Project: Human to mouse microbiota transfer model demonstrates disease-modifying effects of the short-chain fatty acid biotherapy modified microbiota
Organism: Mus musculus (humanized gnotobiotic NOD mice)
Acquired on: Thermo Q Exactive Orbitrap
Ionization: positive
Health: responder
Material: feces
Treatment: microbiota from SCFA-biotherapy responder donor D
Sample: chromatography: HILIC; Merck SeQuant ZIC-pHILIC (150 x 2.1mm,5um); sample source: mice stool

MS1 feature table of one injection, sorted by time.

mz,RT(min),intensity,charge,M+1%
230.0847,6.08,1.3e6,-,-
376.1394,6.08,1.2e6,-,-
258.0975,6.08,1.1e6,-,-
224.1285,6.08,1.1e6,-,-
397.1981,6.08,1.1e6,-,-
195.1233,6.10,4.3e6,-,-
351.1543,6.10,4.2e6,-,-
355.1860,6.10,3.5e6,-,-
380.1338,6.10,3.5e6,-,-
256.1182,6.10,3.3e6,-,-
364.1384,6.10,3.3e6,-,-
258.1339,6.10,3.0e6,-,-
273.1241,6.10,3.0e6,-,-
276.1808,6.10,2.8e6,-,-
238.1080,6.10,2.7e6,-,-
298.1283,6.10,2.7e6,-,-
184.0972,6.10,2.6e6,-,-
280.1175,6.10,2.6e6,-,-
369.1653,6.10,2.5e6,-,-
222.1130,6.10,2.5e6,-,-
130.0865,6.10,2.5e6,-,-
242.1139,6.10,2.3e6,-,-
240.0871,6.10,2.3e6,-,-
308.1126,6.10,2.0e6,-,-
266.1389,6.10,1.9e6,-,-
252.0868,6.10,1.9e6,-,-
260.1133,6.10,1.8e6,-,-
277.1186,6.10,1.8e6,-,-
303.1339,6.10,1.7e6,-,-
319.1281,6.10,1.6e6,-,-
284.1480,6.10,1.4e6,-,-
274.1287,6.10,1.4e6,-,-
243.1343,6.10,1.3e6,-,-
381.1662,6.10,1.3e6,-,-
258.0792,6.10,1.3e6,-,-
234.1342,6.10,1.2e6,-,-
343.1633,6.10,1.2e6,-,-
298.1642,6.10,1.2e6,-,-
333.1442,6.10,1.2e6,-,-
305.1137,6.10,1.2e6,-,-
290.1018,6.10,1.2e6,-,-
323.1242,6.10,1.2e6,-,-
166.0867,6.10,1.2e6,-,-
195.1139,6.10,1.1e6,-,-
268.1662,6.10,1.1e6,-,-
355.1505,6.10,1.1e6,-,-
245.1386,6.10,1.1e6,-,-
299.1599,6.10,1.0e6,-,-
255.0871,6.11,5.5e6,-,-
188.1286,6.11,4.3e6,-,-
352.1381,6.11,4.0e6,1,27
310.1286,6.11,3.9e6,-,-
270.0976,6.11,3.7e6,-,-
279.1349,6.11,3.6e6,-,-
322.1268,6.11,3.3e6,-,-
268.1178,6.11,3.1e6,-,-
236.0925,6.11,3.0e6,-,-
336.1437,6.11,2.6e6,-,-
281.1498,6.11,2.3e6,-,-
334.1288,6.11,2.0e6,-,-
365.1720,6.11,1.9e6,-,-
228.1234,6.11,1.8e6,-,-
270.1336,6.11,1.7e6,-,-
305.1497,6.11,1.7e6,-,-
295.1289,6.11,1.6e6,-,-
307.1291,6.11,1.6e6,-,-
293.1133,6.11,1.6e6,-,-
246.0977,6.11,1.4e6,-,-
300.1436,6.11,1.4e6,-,-
246.1238,6.11,1.4e6,-,-
186.1129,6.11,1.3e6,-,-
242.1390,6.11,1.3e6,-,-
296.1625,6.11,1.2e6,-,-
556.2980,6.11,1.2e6,-,-
291.1336,6.11,1.2e6,-,-
364.1878,6.11,1.2e6,-,-
168.0658,6.11,1.1e6,-,-
302.1228,6.11,1.1e6,-,-
111.0442,6.11,1.1e6,-,-
444.2115,6.11,1.1e6,-,-
329.1511,6.11,1.1e6,-,-
379.1510,6.11,1.1e6,-,-
224.1034,6.13,4.7e6,-,-
281.0920,6.13,3.4e6,-,-
214.1080,6.13,2.7e6,-,-
285.0759,6.13,2.5e6,-,-
337.1400,6.13,2.3e6,-,-
254.1143,6.13,2.2e6,-,-
338.1228,6.13,2.1e6,-,-
218.1029,6.13,2.0e6,-,-
342.1538,6.13,2.0e6,-,-
391.2088,6.13,1.9e6,-,-
231.1344,6.13,1.9e6,-,-
241.1182,6.13,1.8e6,-,-
202.1080,6.13,1.8e6,-,-
338.1598,6.13,1.8e6,-,-
237.1237,6.13,1.6e6,-,-
248.0920,6.13,1.6e6,-,-
309.1441,6.13,1.5e6,-,-
326.1233,6.13,1.5e6,-,-
